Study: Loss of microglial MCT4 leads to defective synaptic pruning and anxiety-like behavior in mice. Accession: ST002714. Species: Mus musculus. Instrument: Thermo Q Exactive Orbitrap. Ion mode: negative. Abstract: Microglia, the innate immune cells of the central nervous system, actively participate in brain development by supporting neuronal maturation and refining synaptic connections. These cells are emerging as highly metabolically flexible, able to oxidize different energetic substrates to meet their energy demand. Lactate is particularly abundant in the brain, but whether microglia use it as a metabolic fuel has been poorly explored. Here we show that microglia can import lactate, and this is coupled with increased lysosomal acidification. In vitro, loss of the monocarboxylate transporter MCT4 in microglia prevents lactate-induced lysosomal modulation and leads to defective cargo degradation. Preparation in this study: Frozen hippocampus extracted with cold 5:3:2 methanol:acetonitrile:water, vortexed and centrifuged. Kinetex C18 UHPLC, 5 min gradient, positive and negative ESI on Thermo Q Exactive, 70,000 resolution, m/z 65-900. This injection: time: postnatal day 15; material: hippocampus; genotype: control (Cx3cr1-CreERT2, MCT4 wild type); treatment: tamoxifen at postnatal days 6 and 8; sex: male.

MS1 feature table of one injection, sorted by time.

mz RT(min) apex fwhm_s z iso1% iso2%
166.061 1.04 7.6e3 27 - - -
257.006 1.04 7.1e3 12 - - -
175.061 1.04 4.6e3 9 - - -
108.055 1.04 4.4e3 3 - - -
137.890 1.04 4.3e3 5 - - -
156.954 1.04 3.7e3 5 - - -
82.028 1.05 7.4e4 55 - - -
122.034 1.05 4.4e4 44 - - -
124.050 1.05 3.6e4 60 - - -
136.890 1.05 3.1e4 37 - - -
96.976 1.05 2.4e4 46 - - -
148.050 1.05 1.9e4 37 - - -
114.018 1.05 1.9e4 54 - - -
96.008 1.05 1.8e4 54 - - -
164.894 1.05 1.4e4 43 - - -
150.066 1.05 1.0e4 52 - - -
152.045 1.05 1.0e4 35 - - -
138.066 1.05 9.8e3 43 - - -
126.029 1.05 8.8e3 51 - - -
119.024 1.05 8.5e3 35 - - -
110.023 1.05 8.4e3 52 - - -
151.050 1.05 7.8e3 9 - - -
196.900 1.05 7.8e3 9 - - -
138.029 1.05 7.6e3 36 - - -
192.910 1.05 7.2e3 36 - - -
145.051 1.05 7.0e3 25 - - -
149.046 1.05 6.2e3 28 - - -
162.066 1.05 5.9e3 30 - - -
240.870 1.05 5.5e3 33 - - -
124.039 1.05 5.4e3 27 - - -
242.943 1.05 5.0e3 19 - - -
126.018 1.05 4.8e3 21 - - -
199.892 1.05 4.8e3 21 - - -
161.045 1.05 4.4e3 7 - - -
202.996 1.05 4.1e3 6 - - -
178.964 1.05 3.8e3 5 - - -
76.968 1.05 4.2e4 44 - - -
152.926 1.05 1.3e4 17 - - -
180.921 1.05 9.6e3 38 - - -
173.956 1.05 8.1e3 15 - - -
